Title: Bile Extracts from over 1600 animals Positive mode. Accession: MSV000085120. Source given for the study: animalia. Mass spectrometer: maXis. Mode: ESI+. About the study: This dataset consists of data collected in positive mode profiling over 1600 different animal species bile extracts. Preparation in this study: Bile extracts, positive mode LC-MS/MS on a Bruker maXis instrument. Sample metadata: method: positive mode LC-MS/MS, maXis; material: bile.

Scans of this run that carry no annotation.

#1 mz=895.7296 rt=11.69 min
peak_mz: [226.951,492.173,492.267,493.274,577.509,599.491,628.240,639.500,893.717,895.729]
int: [13,8,32,12,8,13,18,12,8,100]

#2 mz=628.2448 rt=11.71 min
peak_mz: [492.169,492.267,493.268,494.283]
int: [5,100,30,17]

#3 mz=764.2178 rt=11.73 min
peak_mz: [184.073,226.957,492.262,493.267,494.285,628.245,629.196,629.254]
int: [11,4,100,28,21,13,4,6]

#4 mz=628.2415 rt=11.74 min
peak_mz: [492.267,493.271,494.283]
int: [100,32,17]

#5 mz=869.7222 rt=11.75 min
peak_mz: [293.215,319.224,492.268,494.256,574.490,613.482,614.489,615.489,867.683,869.718]
int: [5,24,11,6,6,22,9,6,7,100]

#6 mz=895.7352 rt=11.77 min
peak_mz: [158.962,226.947,319.224,492.269,577.519,613.490,614.470,628.240,639.494,895.739]
int: [20,18,14,31,7,14,8,17,9,100]

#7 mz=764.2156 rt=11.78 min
peak_mz: [184.073,185.069,226.956,492.266,493.267,494.279,560.261,628.243,629.238,630.248]
int: [14,5,5,100,30,20,7,17,5,5]

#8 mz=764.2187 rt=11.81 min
peak_mz: [184.074,226.951,492.144,492.270,493.228,493.275,494.290,628.241,629.236]
int: [12,5,5,100,12,25,20,10,4]

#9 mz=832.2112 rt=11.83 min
peak_mz: [184.073,492.091,492.161,492.272,493.276,494.277,560.263,628.243,629.248,630.261]
int: [5,5,7,100,34,18,6,36,14,9]

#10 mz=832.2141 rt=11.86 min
peak_mz: [135.002,146.984,226.949,270.976,492.269,493.270,494.286,628.252,629.249,630.274]
int: [7,5,6,7,100,30,18,24,6,5]

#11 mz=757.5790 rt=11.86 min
peak_mz: [146.986,184.073,226.956,321.241,492.240,492.275,689.492,689.579,690.587,691.580]
int: [10,100,11,50,19,25,9,40,26,12]

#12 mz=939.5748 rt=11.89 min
peak_mz: [146.983,158.966,226.952,492.158,492.270,493.269,494.283,869.707,870.716,871.664]
int: [6,5,8,10,100,40,13,18,16,5]

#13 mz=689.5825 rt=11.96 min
peak_mz: [319.222,320.227,321.237,322.245,492.268,493.273,686.412,687.437,687.559,689.587]
int: [100,18,64,7,9,10,7,6,36,49]

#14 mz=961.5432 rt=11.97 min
peak_mz: [158.963,226.952,294.935,492.267,493.281,895.731,896.742,957.783,959.698,959.783]
int: [48,100,20,42,16,17,14,12,10,13]

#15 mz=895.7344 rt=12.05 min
peak_mz: [158.962,226.949,270.970,319.215,492.265,493.275,628.246,639.470,893.713,895.741]
int: [58,59,10,20,67,16,29,12,17,100]

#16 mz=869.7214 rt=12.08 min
peak_mz: [146.980,184.074,226.955,317.211,362.932,492.275,551.497,613.484,867.714,869.714]
int: [12,12,27,18,14,26,12,21,62,100]

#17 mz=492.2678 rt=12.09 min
peak_mz: [135.001,158.968,202.971,218.916,450.280,490.216,492.268]
int: [1,1,1,1,1,1,100]

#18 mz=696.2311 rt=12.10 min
peak_mz: [135.003,158.957,226.952,492.269,493.204,493.273,494.280,495.294,560.253,628.242]
int: [10,7,8,100,9,35,24,5,4,6]

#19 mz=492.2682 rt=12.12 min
peak_mz: [158.945,162.055,167.111,200.948,222.991,266.009,289.910,320.814,489.307,492.269]
int: [1,1,1,1,1,1,1,1,1,100]

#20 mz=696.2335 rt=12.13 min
peak_mz: [200.948,216.922,218.913,226.937,226.954,492.262,493.268,494.227,494.285,628.232]
int: [9,7,7,8,8,100,30,12,20,10]

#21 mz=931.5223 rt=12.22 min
peak_mz: [146.978,158.962,226.949,283.022,286.989,305.000,336.917,362.921,430.907,931.529]
int: [9,11,36,5,100,8,7,12,8,30]

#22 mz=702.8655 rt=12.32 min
peak_mz: [158.965,184.072,200.950,226.890,226.951,227.957,294.940,362.928,492.268]
int: [16,27,5,4,100,5,4,7,5]

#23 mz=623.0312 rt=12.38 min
peak_mz: [393.972,413.973,415.974,455.984,457.983,475.990,477.995,540.007,558.020,623.032]
int: [27,20,17,19,11,32,37,100,26,98]

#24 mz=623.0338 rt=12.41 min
peak_mz: [331.956,393.973,413.970,455.989,475.993,477.986,540.009,541.009,558.019,623.027]
int: [16,18,12,15,16,36,100,13,31,74]

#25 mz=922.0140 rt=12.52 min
peak_mz: [220.923,301.085,301.141,302.148,308.824,622.044,677.979,718.144,789.983,922.013]
int: [4,4,17,9,3,6,4,4,6,100]

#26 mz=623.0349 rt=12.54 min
peak_mz: [331.952,393.969,413.978,415.973,455.986,475.994,477.990,540.007,558.017,623.031]
int: [15,26,13,16,16,19,37,90,29,100]

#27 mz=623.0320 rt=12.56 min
peak_mz: [331.952,393.970,413.976,415.972,455.987,475.993,477.988,540.007,558.016,623.034]
int: [15,24,17,17,18,26,43,100,32,84]

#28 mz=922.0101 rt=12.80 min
peak_mz: [301.141,302.143,485.434,529.756,622.047,628.845,672.304,751.674,789.970,922.014]
int: [12,2,2,1,2,1,2,2,7,100]

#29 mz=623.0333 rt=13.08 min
peak_mz: [331.954,393.971,413.978,415.972,455.987,475.994,477.987,540.006,558.018,623.032]
int: [12,22,14,14,22,20,33,100,35,81]

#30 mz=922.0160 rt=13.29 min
peak_mz: [212.094,301.135,302.149,565.959,644.025,649.757,677.971,711.920,789.999,922.014]
int: [1,4,2,1,1,1,2,1,3,100]

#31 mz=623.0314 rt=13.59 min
peak_mz: [331.953,393.969,413.976,415.971,455.987,475.995,477.988,540.006,558.016,623.032]
int: [13,24,19,15,25,24,38,100,34,92]

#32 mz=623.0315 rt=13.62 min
peak_mz: [393.969,413.977,415.972,455.988,475.994,477.988,540.006,541.010,558.017,623.033]
int: [21,15,13,21,22,39,100,13,32,91]
